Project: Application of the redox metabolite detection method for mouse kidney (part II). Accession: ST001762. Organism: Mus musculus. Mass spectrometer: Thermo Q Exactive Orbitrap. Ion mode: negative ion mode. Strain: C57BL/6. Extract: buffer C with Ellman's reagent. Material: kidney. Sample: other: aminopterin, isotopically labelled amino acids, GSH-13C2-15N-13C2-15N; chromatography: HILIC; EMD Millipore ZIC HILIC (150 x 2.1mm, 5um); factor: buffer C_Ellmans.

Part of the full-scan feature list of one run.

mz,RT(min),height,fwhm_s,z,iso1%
560.317,19.85,1.3e5,8,2,62
419.867,19.85,1.0e5,10,-,-
138.941,19.88,6.2e5,7,-,-
878.709,19.88,1.1e5,7,-,-
832.714,19.90,2.0e5,7,-,-
726.751,19.90,1.7e5,12,-,-
958.677,19.90,1.2e5,6,-,-
938.679,19.90,1.1e5,7,-,-
693.765,19.93,2.2e5,9,1,33
640.782,19.93,2.2e5,7,1,27
746.747,19.93,2.0e5,9,-,-
587.798,19.93,2.0e5,7,1,15
779.734,19.93,1.6e5,9,-,-
991.663,19.93,1.5e5,6,-,-
852.714,19.93,1.2e5,12,-,-
885.698,19.93,9.9e4,13,-,-
364.873,19.93,9.5e4,8,-,-
673.769,19.95,2.4e5,9,1,21
355.873,19.95,4.2e5,9,-,-
840.705,19.95,3.4e5,9,-,-
946.670,19.95,2.0e5,9,-,-
799.731,19.95,1.8e5,6,-,-
620.785,19.95,1.7e5,10,2,48
567.802,19.95,1.2e5,10,1,13
408.855,19.98,5.0e5,10,1,12
375.869,19.98,3.5e5,10,1,15
734.738,19.98,2.6e5,7,-,-
648.768,19.98,1.4e5,6,2,45
701.753,19.98,1.4e5,6,-,-
100.982,19.98,1.2e5,7,-,-
754.735,19.98,1.2e5,6,-,-
191.020,19.98,1.0e5,21,-,-
681.756,20.00,1.3e5,6,1,28
416.842,20.00,1.1e6,9,1,9
72.970,20.00,9.8e5,7,-,-
456.834,20.00,4.7e5,11,1,8
628.772,20.00,4.2e5,9,1,13
522.806,20.00,3.3e5,10,1,7
562.800,20.00,2.7e5,8,1,10
856.678,20.00,1.7e5,9,-,-
383.856,20.00,1.5e5,6,1,32
595.785,20.00,1.5e5,5,1,40
689.743,20.00,1.3e5,6,1,18
962.644,20.00,1.1e5,6,-,-
178.934,20.00,1.1e5,15,-,-
656.755,20.00,1.0e5,7,1,46
636.760,20.02,1.3e5,6,1,30
310.878,20.03,1.1e6,12,1,3
350.870,20.03,1.0e6,10,1,5
363.860,20.03,2.5e5,6,1,25
644.746,20.03,2.3e5,7,1,23
578.774,20.03,1.8e5,7,1,20
750.713,20.03,1.8e5,7,-,-
205.917,20.03,1.3e5,12,-,-
583.776,20.03,9.4e4,3,-,-
424.829,20.05,3.2e5,6,1,12
472.809,20.05,3.2e5,8,1,8
538.780,20.05,2.8e5,6,-,-
206.911,20.05,2.5e5,15,-,-
872.652,20.05,1.2e5,6,-,-
766.687,20.05,1.2e5,6,-,-
611.761,20.05,1.2e5,5,1,51
652.733,20.05,1.1e5,4,1,47
660.720,20.07,1.4e5,6,1,32
371.847,20.07,1.0e5,7,-,-
432.816,20.08,7.4e5,7,1,10
366.844,20.08,6.0e5,9,1,5
448.790,20.08,4.8e5,8,1,12
554.755,20.08,2.1e5,7,-,-
222.924,20.08,1.7e5,15,-,-
904.599,20.08,1.4e5,4,-,-
676.696,20.08,1.3e5,6,1,47
594.748,20.08,1.2e5,7,1,8
532.773,20.08,9.4e4,4,-,-
326.852,20.09,7.9e5,9,-,-
488.782,20.09,2.2e5,6,-,-
182.931,20.10,1.1e6,24,-,-
440.803,20.10,1.2e5,7,-,-
328.850,20.10,1.2e5,10,-,-
610.723,20.10,1.1e5,6,1,29
304.870,20.10,1.1e5,9,-,-
166.054,20.10,9.4e4,21,-,-
260.880,20.12,1.3e6,12,1,3
156.952,20.12,1.0e6,19,-,-
200.942,20.12,6.3e5,22,-,-
382.818,20.12,4.7e5,9,-,-
504.756,20.12,2.0e5,6,-,-
570.729,20.12,1.9e5,6,1,11
384.816,20.12,1.3e5,6,-,-
456.777,20.12,1.1e5,4,-,-
464.764,20.14,3.2e5,10,-,-
342.826,20.15,6.7e5,12,1,4
586.703,20.15,1.5e5,6,-,-
708.643,20.15,1.3e5,6,-,-
466.762,20.15,1.1e5,8,-,-
520.730,20.17,1.4e5,9,-,-
536.704,20.17,1.2e5,11,-,-
344.823,20.19,1.8e5,10,-,-
222.885,20.20,5.2e5,19,1,4
398.792,20.20,4.5e5,12,1,7
480.738,20.20,3.6e5,11,-,-
602.677,20.20,1.8e5,7,-,-
482.736,20.20,1.3e5,12,-,-
116.963,20.20,1.1e5,7,-,-
618.652,20.22,1.4e5,13,-,-
116.955,20.22,1.2e5,9,-,-
278.852,20.25,3.2e5,19,-,-
320.844,20.25,2.9e5,30,-,-
116.964,20.25,1.6e5,6,-,-
580.695,20.25,1.3e5,10,-,-
756.566,20.25,1.0e5,10,-,-
620.650,20.25,9.7e4,4,-,-
420.800,20.27,1.3e5,33,-,-
496.712,20.32,4.1e5,48,1,8
116.955,20.32,1.8e5,10,-,-
596.669,20.32,1.7e5,18,1,11
634.626,20.40,1.6e5,44,1,28
552.677,20.40,1.2e5,17,-,-
116.955,20.42,2.2e5,7,-,-
232.905,20.45,1.7e5,42,-,-
734.582,20.45,1.1e5,13,-,-
143.108,20.47,6.6e5,93,1,12
118.964,20.47,2.7e5,43,-,-
254.872,20.50,3.6e5,27,-,-
536.729,20.50,2.0e5,22,-,-
712.601,20.50,1.3e5,27,-,-
74.968,20.52,6.2e5,42,-,-
298.862,20.52,5.1e5,28,-,-
262.904,20.52,1.2e5,27,-,-
155.919,20.52,1.0e5,28,-,-
216.916,20.55,1.3e6,34,-,-
436.774,20.55,7.8e5,33,-,-
139.976,20.55,3.8e5,22,-,-
650.599,20.55,2.7e5,23,1,25
240.857,20.55,2.1e5,27,-,-
476.728,20.55,1.5e5,31,1,20
378.770,20.55,9.7e4,18,-,-
430.740,20.57,6.7e5,34,1,8
376.772,20.57,5.1e5,33,-,-
612.644,20.57,3.2e5,31,-,-
398.818,20.57,1.6e5,30,-,-
788.514,20.57,1.2e5,22,-,-
674.646,20.57,1.1e5,16,1,8
890.469,20.57,1.1e5,33,-,-
156.914,20.60,1.1e6,34,-,-
172.926,20.60,9.2e5,36,-,-
294.826,20.60,7.1e5,30,1,4
260.905,20.60,7.0e5,29,-,-
512.685,20.60,6.5e5,31,-,-
338.816,20.60,5.6e5,32,-,-
218.914,20.60,2.1e5,34,-,-
116.955,20.60,1.9e5,9,-,-
392.785,20.60,1.2e5,20,-,-
752.557,20.60,1.1e5,21,-,-
910.451,20.60,1.0e5,15,-,-
574.687,20.62,1.5e5,16,-,-
237.864,20.62,3.1e5,22,-,-
614.642,20.62,2.2e5,33,-,-
134.970,20.62,2.0e5,37,-,-
568.653,20.62,1.5e5,30,-,-
474.730,20.65,4.4e5,31,1,8
750.559,20.65,1.2e5,30,-,-
928.423,20.65,1.0e5,19,-,-
438.772,20.67,2.6e5,25,1,3
238.865,20.67,1.6e5,19,-,-
174.924,20.67,1.4e5,34,-,-
300.860,20.67,1.2e5,21,-,-
514.683,20.70,3.5e5,30,-,-
116.929,20.70,3.3e5,15,-,-
116.964,20.72,1.5e5,12,-,-
888.470,20.72,1.3e5,33,-,-
116.955,20.77,1.2e5,7,-,-
96.977,20.85,1.2e5,9,-,-
116.929,20.90,3.8e5,4,-,-
